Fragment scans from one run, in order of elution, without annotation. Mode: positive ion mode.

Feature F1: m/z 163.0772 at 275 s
<Mz>163.077 105.035 106.036 98.931 123.083 127.073 125.987 106.876 161.036 145.021</Mz>
<h>100 34 11 10 8 8 7 6 4 2</h>

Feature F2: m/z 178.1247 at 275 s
<Mz>178.124 158.975 97.943 124.044 121.104 136.880 161.115 128.949 160.999</Mz>
<h>100 34 32 29 29 21 20 19 18</h>

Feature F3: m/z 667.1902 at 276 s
<Mz>353.077 337.109 355.081 198.112 183.119 431.210 302.269 416.490 182.174 239.121 217.079 470.018 311.006 83.052</Mz>
<h>100 49 37 25 24 24 22 21 21 21 20 20 20 19</h>

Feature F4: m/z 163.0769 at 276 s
<Mz>163.077 105.035 124.996 105.056 146.072 148.095 131.050 113.950 112.086 106.042 119.091 111.937 82.974 105.874</Mz>
<h>100 34 25 22 20 18 17 17 16 13 12 8 3 2</h>

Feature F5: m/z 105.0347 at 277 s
<Mz>105.036 90.018 77.040 77.082</Mz>
<h>100 91 59 35</h>

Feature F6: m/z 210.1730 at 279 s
<Mz>149.062 105.035 100.101 150.067 106.040 182.115 74.955 165.137 141.922 82.064 135.119 110.107 151.110 138.129</Mz>
<h>100 59 23 10 7 6 5 5 5 4 4 4 4 4</h>

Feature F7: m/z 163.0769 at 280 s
<Mz>163.078 105.035 111.051 160.047 129.062 145.062 117.022 100.988 115.046 145.995 152.084 120.026 138.132 147.122</Mz>
<h>100 60 47 39 38 38 37 35 34 34 33 26 24 13</h>

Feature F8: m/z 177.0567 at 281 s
<Mz>149.025 177.055 150.028 141.092 165.073 95.869 136.897 157.036 167.049 135.968 147.093 84.905 119.052 121.030</Mz>
<h>100 27 20 9 6 6 5 5 5 5 5 5 4 4</h>

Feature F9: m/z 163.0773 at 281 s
<Mz>163.079 105.034 152.076 141.021 106.036 84.963 129.065</Mz>
<h>100 70 33 30 25 20 20</h>

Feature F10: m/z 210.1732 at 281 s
<Mz>149.061 105.034 150.067 106.036 100.100 149.006 127.072 161.095 180.082 125.067 160.092 133.109 158.044 193.119</Mz>
<h>100 27 11 11 10 8 8 6 6 6 5 5 5 5</h>

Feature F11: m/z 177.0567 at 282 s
<Mz>149.026 150.028 120.019 77.948 159.104 121.031 161.072 164.086 142.094 107.097 149.049 159.155 80.085 167.032</Mz>
<h>100 20 10 9 8 8 8 8 7 7 6 6 6 6</h>

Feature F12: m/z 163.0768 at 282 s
<Mz>163.077 105.036 129.067 125.991 120.056 147.023 161.080 156.034 145.014 132.095 99.048 103.115</Mz>
<h>100 48 40 34 34 28 27 24 17 14 8 4</h>

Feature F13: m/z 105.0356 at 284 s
<Mz>105.036 99.533 83.054</Mz>
<h>100 27 16</h>

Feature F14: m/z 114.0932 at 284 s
<Mz>114.091 103.010</Mz>
<h>100 21</h>

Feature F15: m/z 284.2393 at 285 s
<Mz>284.239 169.041 123.122 207.062 159.121 219.150 155.084 150.141 272.097 171.123 238.222 181.156 195.120 197.139</Mz>
<h>100 20 19 18 17 17 16 16 16 16 16 16 16 16</h>

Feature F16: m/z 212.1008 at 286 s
<Mz>149.062 105.035 150.065 123.046 195.148 176.119 95.087 117.141 206.168 135.082 153.064 131.046 197.051 111.083</Mz>
<h>100 32 23 5 5 5 4 4 4 4 4 4 4 3</h>

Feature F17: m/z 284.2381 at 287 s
<Mz>284.238 243.085 153.955 84.960 125.092 99.081 164.152 171.114 177.176 105.031 185.146 140.997 153.132 162.983</Mz>
<h>100 46 38 35 35 34 34 32 32 32 32 30 30 30</h>

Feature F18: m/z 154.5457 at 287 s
<Mz>109.104 137.104 141.084 110.109 145.017 105.039 95.086 137.071</Mz>
<h>100 52 52 44 39 27 15 13</h>

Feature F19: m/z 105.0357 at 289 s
<Mz>105.035 80.172 85.382</Mz>
<h>100 2 2</h>

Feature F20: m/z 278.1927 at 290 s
<Mz>278.192 233.131 191.088 234.138 178.076 204.095 205.102 105.075 196.834 218.107 260.151 217.103 117.071 215.061</Mz>
<h>100 42 23 19 16 14 14 12 8 8 8 8 8 8</h>

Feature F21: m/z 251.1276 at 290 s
<Mz>251.128 142.040 101.061 134.019 175.118 105.032 173.130 232.086 177.126 237.098 175.073 127.112 167.079 177.059</Mz>
<h>100 44 38 37 36 35 30 29 28 27 26 24 24 24</h>

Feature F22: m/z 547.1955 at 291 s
<Mz>337.106 338.109 233.080 339.115 153.090 497.066 234.082 336.063</Mz>
<h>100 20 16 5 2 2 2 2</h>

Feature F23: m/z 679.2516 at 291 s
<Mz>365.138 337.108 366.139 338.109 339.112 163.079 367.138 413.010 243.138 220.981 289.185 228.767 149.062 283.032</Mz>
<h>100 59 21 6 4 4 3 3 3 2 2 2 2 2</h>

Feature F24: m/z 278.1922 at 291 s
<Mz>278.192 233.131 91.055 117.071 191.085 234.141 219.123 189.072 105.072 178.082 191.122 204.094 193.098 199.063</Mz>
<h>100 34 16 15 14 12 11 9 9 9 9 9 8 8</h>

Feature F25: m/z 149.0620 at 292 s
<Mz>149.062 106.040 105.037 113.059 128.902 108.053 117.121 104.862 139.075 132.006 128.021 113.025</Mz>
<h>100 4 4 3 3 3 3 2 2 2 2 2</h>

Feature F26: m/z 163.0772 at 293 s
<Mz>163.077 105.035 106.043 146.072 127.098 151.061 105.055 84.958 145.089</Mz>
<h>100 42 16 14 13 11 10 10 9</h>

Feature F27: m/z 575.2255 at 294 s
<Mz>365.138 337.106 261.110 366.142 541.181 338.104 107.072 233.085 404.150 321.085 423.245 205.016 421.149 329.352</Mz>
<h>100 98 73 25 14 13 12 12 11 11 11 10 10 10</h>

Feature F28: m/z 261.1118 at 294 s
<Mz>261.112 236.951 189.077 78.872 204.066 217.024 227.164 111.081 224.112 225.116 151.112 180.109 189.132</Mz>
<h>100 22 15 14 14 14 13 12 11 11 9 8 8</h>

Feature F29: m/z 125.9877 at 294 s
<Mz>84.961 99.081 107.053 108.046</Mz>
<h>100 62 54 53</h>

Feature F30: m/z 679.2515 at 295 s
<Mz>365.138 337.105 366.141 338.107 339.110 163.082 367.141 201.132 244.920 149.057 656.549 507.097 315.129 335.218</Mz>
<h>100 56 25 9 4 3 2 2 2 2 2 2 2 2</h>

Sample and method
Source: Homo sapiens
Mass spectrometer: maXis
Preparation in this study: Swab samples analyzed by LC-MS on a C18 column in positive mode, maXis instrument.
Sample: method: C18 column, positive mode, maXis; material: surfboard swab
Data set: Surferbiome London
Keywords: surferbiome, american gut
MassIVE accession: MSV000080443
